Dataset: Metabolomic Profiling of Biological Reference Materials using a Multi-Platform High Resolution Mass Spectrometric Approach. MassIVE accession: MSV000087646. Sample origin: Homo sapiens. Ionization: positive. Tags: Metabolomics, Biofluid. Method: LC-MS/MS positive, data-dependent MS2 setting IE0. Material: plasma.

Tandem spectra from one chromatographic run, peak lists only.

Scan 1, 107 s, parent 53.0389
**weak (0-4%)** 50.0155
**medium (4-15%)** 51.0233
**very strong (50-100%)** 53.0389

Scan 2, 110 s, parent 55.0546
**weak (0-4%)** 50.9092, 51.0234
**medium (4-15%)** 53.0026
**strong (15-50%)** 53.0390
**very strong (50-100%)** 55.0546

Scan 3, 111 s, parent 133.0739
**weak (0-4%)** 88.0587, 115.0698, 116.0539
**very strong (50-100%)** 90.0550, 91.0582

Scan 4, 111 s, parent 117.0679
**strong (15-50%)** 70.0653
**very strong (50-100%)** 71.0685

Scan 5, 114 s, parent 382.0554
**weak (0-4%)** 187.9765, 235.9982, 237.0054, 259.9980, 304.0241
**medium (4-15%)** 169.9663, 173.9608, 199.9765
**strong (15-50%)** 279.0161, 382.0554
**very strong (50-100%)** 278.0082

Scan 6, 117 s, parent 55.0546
**weak (0-4%)** 51.0233
**strong (15-50%)** 53.0026, 53.0389
**very strong (50-100%)** 55.0546

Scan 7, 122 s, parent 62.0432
**weak (0-4%)** 51.5871
**very strong (50-100%)** 62.0432

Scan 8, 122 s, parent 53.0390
**weak (0-4%)** 50.0155
**medium (4-15%)** 51.0233
**very strong (50-100%)** 53.0389

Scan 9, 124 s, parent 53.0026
**weak (0-4%)** 51.0233
**very strong (50-100%)** 53.0026

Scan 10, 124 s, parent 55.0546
**weak (0-4%)** 51.0233, 52.0195
**strong (15-50%)** 53.0025, 53.0389
**very strong (50-100%)** 55.0546

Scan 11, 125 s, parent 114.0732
**weak (0-4%)** 68.0495, 72.0808, 104.0818
**medium (4-15%)** 73.0469, 86.0712, 108.9583
**strong (15-50%)** 91.0573
**very strong (50-100%)** 72.9372, 90.9477

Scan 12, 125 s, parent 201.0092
**medium (4-15%)** 87.0189, 114.0298, 133.0244, 157.0357
**very strong (50-100%)** 115.0138, 130.0248

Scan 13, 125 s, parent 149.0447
**medium (4-15%)** 82.9785, 91.0577, 93.0369, 93.0700, 93.1186, 121.0654
**strong (15-50%)** 70.9576, 72.9371, 89.9400, 90.9477, 107.9501, 130.9664, 130.9793
**very strong (50-100%)** 121.0284, 125.9609, 149.0446

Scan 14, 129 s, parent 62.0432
**weak (0-4%)** 58.6403
**very strong (50-100%)** 62.0432

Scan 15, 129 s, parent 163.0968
**weak (0-4%)** 69.0336, 85.0286, 92.0802, 117.0550, 135.0809, 144.9589, 163.0978
**medium (4-15%)** 75.0261, 84.9597, 90.9478, 93.0369, 116.9634, 134.9739, 149.0447
**strong (15-50%)** 73.0468
**very strong (50-100%)** 91.0574

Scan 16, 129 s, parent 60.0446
**weak (0-4%)** 54.0058
**very strong (50-100%)** 60.0447

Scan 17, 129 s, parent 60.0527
**weak (0-4%)** 54.0059
**strong (15-50%)** 60.0558
**very strong (50-100%)** 60.0527

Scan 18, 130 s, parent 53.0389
**weak (0-4%)** 50.0154
**very strong (50-100%)** 53.0389

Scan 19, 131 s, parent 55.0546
**weak (0-4%)** 51.0232
**medium (4-15%)** 53.0026
**strong (15-50%)** 53.0390
**very strong (50-100%)** 55.0546

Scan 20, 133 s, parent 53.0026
**medium (4-15%)** 53.0389
**very strong (50-100%)** 53.0026

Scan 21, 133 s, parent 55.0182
**medium (4-15%)** 51.0234
**strong (15-50%)** 53.0026, 55.0182
**very strong (50-100%)** 53.0390

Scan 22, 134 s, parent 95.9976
**weak (0-4%)** 53.0015, 77.9742
**medium (4-15%)** 78.9775
**strong (15-50%)** 52.9923
**very strong (50-100%)** 51.9952, 95.9978

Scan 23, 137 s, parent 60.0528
**weak (0-4%)** 54.0059
**very strong (50-100%)** 60.0528

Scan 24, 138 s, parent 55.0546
**weak (0-4%)** 51.0233
**strong (15-50%)** 53.0026, 53.0389
**very strong (50-100%)** 55.0546

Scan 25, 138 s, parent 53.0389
**weak (0-4%)** 50.0155
**very strong (50-100%)** 53.0389

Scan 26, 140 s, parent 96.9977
**weak (0-4%)** 60.0320, 69.0336
**medium (4-15%)** 79.9711
**very strong (50-100%)** 53.9922, 96.9977

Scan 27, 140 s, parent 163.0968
**weak (0-4%)** 72.9372, 90.9479, 92.0788, 121.0647, 123.0142, 163.0975
**medium (4-15%)** 84.9598, 93.0368, 105.0031, 116.9631, 134.9740
**strong (15-50%)** 73.0468, 149.0449
**very strong (50-100%)** 91.0573

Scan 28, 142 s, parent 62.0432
**weak (0-4%)** 53.8163
**very strong (50-100%)** 62.0433

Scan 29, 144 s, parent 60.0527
**weak (0-4%)** 54.0059
**very strong (50-100%)** 60.0528

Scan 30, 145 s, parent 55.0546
**weak (0-4%)** 51.0233
**medium (4-15%)** 53.0026
**strong (15-50%)** 53.0389
**very strong (50-100%)** 55.0546

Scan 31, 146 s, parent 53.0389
**medium (4-15%)** 53.0389
**very strong (50-100%)** 53.0026

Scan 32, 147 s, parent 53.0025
**medium (4-15%)** 53.0389
**very strong (50-100%)** 53.0026

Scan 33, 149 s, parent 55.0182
**weak (0-4%)** 51.0233
**strong (15-50%)** 53.0026, 55.0182
**very strong (50-100%)** 53.0390

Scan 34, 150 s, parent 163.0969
**weak (0-4%)** 75.0263, 163.0979
**medium (4-15%)** 84.9598, 90.9477, 93.0365, 116.9634, 134.9740, 149.0446
**strong (15-50%)** 73.0468
**very strong (50-100%)** 91.0574

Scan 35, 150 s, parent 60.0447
**weak (0-4%)** 54.0059
**very strong (50-100%)** 60.0447

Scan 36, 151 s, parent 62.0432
**strong (15-50%)** 62.0321
**very strong (50-100%)** 62.0369, 62.0433

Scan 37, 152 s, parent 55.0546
**weak (0-4%)** 51.0234
**strong (15-50%)** 53.0026, 53.0390
**very strong (50-100%)** 55.0546

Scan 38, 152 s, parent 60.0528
**weak (0-4%)** 54.0059
**very strong (50-100%)** 60.0528

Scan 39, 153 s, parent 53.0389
**medium (4-15%)** 53.0389
**very strong (50-100%)** 53.0026

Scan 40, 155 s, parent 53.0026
**medium (4-15%)** 53.0389
**very strong (50-100%)** 53.0026

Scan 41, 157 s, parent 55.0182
**medium (4-15%)** 51.0233
**strong (15-50%)** 53.0026, 55.0182
**very strong (50-100%)** 53.0390

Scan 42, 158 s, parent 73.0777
**weak (0-4%)** 53.0388, 54.0423, 57.0531, 58.0547, 61.0108, 62.9899
**medium (4-15%)** 57.0576
**strong (15-50%)** 58.0610
**very strong (50-100%)** 55.0546, 56.0579

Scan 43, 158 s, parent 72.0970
**weak (0-4%)** 53.0390
**medium (4-15%)** 56.0498
**strong (15-50%)** 57.0576
**very strong (50-100%)** 55.0546

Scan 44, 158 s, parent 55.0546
**weak (0-4%)** 51.0234
**medium (4-15%)** 53.0026
**strong (15-50%)** 53.0390
**very strong (50-100%)** 55.0546

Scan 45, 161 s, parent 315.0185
**weak (0-4%)** 213.0240, 231.0345, 242.9717, 243.0231, 315.0189
**medium (4-15%)** 142.9815
**strong (15-50%)** 170.9767
**very strong (50-100%)** 188.9873, 215.0028, 242.9977

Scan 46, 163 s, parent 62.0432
**medium (4-15%)** 54.8869, 59.1133
**very strong (50-100%)** 62.0433

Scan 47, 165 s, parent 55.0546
**weak (0-4%)** 51.0233
**medium (4-15%)** 53.0025
**strong (15-50%)** 53.0390
**very strong (50-100%)** 55.0546

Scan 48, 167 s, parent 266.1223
**medium (4-15%)** 50.9629, 142.9820, 185.0290, 197.0289, 266.1235
**strong (15-50%)** 156.9972, 199.0443
**very strong (50-100%)** 241.0914, 243.1065

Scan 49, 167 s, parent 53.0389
**weak (0-4%)** 50.0155
**medium (4-15%)** 51.0233
**very strong (50-100%)** 53.0389

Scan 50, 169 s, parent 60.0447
**weak (0-4%)** 54.0057
**very strong (50-100%)** 60.0447

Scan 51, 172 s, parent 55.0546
**weak (0-4%)** 51.0233
**strong (15-50%)** 53.0026, 53.0390
**very strong (50-100%)** 55.0546

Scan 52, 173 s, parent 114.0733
**medium (4-15%)** 72.0809, 73.0468
**strong (15-50%)** 91.0574, 108.9583
**very strong (50-100%)** 72.9372, 90.9477

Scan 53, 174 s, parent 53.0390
**weak (0-4%)** 50.0155
**medium (4-15%)** 51.0233
**very strong (50-100%)** 53.0390

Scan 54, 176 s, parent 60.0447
**strong (15-50%)** 60.0811
**very strong (50-100%)** 60.0447, 60.0528

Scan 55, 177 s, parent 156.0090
**strong (15-50%)** 67.9690, 102.9484, 104.0484, 132.9587
**very strong (50-100%)** 86.0350, 114.0666

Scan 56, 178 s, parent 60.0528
**weak (0-4%)** 54.0060
**very strong (50-100%)** 60.0528

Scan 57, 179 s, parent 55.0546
**weak (0-4%)** 51.0234
**strong (15-50%)** 53.0026, 53.0390
**very strong (50-100%)** 55.0546

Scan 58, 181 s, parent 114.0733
**weak (0-4%)** 86.0712
**medium (4-15%)** 72.0808, 73.0468
**strong (15-50%)** 91.0574, 108.9583
**very strong (50-100%)** 72.9372, 90.9477

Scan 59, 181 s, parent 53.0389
**weak (0-4%)** 50.0155
**medium (4-15%)** 51.0233
**very strong (50-100%)** 53.0389

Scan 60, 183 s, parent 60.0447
**weak (0-4%)** 59.9306
**strong (15-50%)** 60.0811
**very strong (50-100%)** 60.0447, 60.0528

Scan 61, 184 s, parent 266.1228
**medium (4-15%)** 51.9576, 64.8931, 110.9074, 142.9818, 159.0134, 185.0286, 197.0287, 201.0604, 266.1241
**strong (15-50%)** 156.9975, 199.0445
**very strong (50-100%)** 241.0915, 243.1071

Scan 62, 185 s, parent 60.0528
**weak (0-4%)** 54.0059
**very strong (50-100%)** 60.0528

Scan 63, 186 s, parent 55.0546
**weak (0-4%)** 51.0233
**strong (15-50%)** 53.0026, 53.0390
**very strong (50-100%)** 55.0546

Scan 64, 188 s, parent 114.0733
**weak (0-4%)** 68.0496, 86.0602, 86.0713
**medium (4-15%)** 72.0808, 73.0468
**strong (15-50%)** 91.0574, 108.9583
**very strong (50-100%)** 72.9372, 90.9477

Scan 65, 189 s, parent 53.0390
**weak (0-4%)** 50.0155
**medium (4-15%)** 51.0233
**very strong (50-100%)** 53.0389

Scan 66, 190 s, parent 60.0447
**very strong (50-100%)** 60.0447, 60.0528, 60.0810

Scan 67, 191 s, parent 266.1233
**medium (4-15%)** 76.0949, 116.9663, 130.9621, 142.9822, 159.0127, 185.0293, 197.0287, 247.0914, 250.9418, 266.1239
**strong (15-50%)** 156.9972, 199.0443
**very strong (50-100%)** 241.0913, 243.1070

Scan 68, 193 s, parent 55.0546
**weak (0-4%)** 51.0234
**strong (15-50%)** 53.0026, 53.0390
**very strong (50-100%)** 55.0546

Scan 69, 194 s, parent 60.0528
**weak (0-4%)** 54.0058
**very strong (50-100%)** 60.0528

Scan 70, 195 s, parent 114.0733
**weak (0-4%)** 68.0497, 86.0600, 86.0712
**medium (4-15%)** 72.0808, 73.0468
**strong (15-50%)** 91.0574, 108.9583
**very strong (50-100%)** 72.9372, 90.9477

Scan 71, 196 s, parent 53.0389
**weak (0-4%)** 50.0155
**medium (4-15%)** 51.0233
**very strong (50-100%)** 53.0389

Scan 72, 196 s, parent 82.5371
**weak (0-4%)** 53.0026, 56.9653, 59.0162, 59.9987
**medium (4-15%)** 53.0390, 56.0498, 58.9981, 77.0083, 80.0575
**strong (15-50%)** 71.0293, 80.0343
**very strong (50-100%)** 55.0545

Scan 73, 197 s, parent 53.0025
**weak (0-4%)** 50.0155, 51.0233
**very strong (50-100%)** 53.0026

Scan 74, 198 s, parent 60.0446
**weak (0-4%)** 59.0497
**very strong (50-100%)** 60.0447, 60.0528, 60.0810
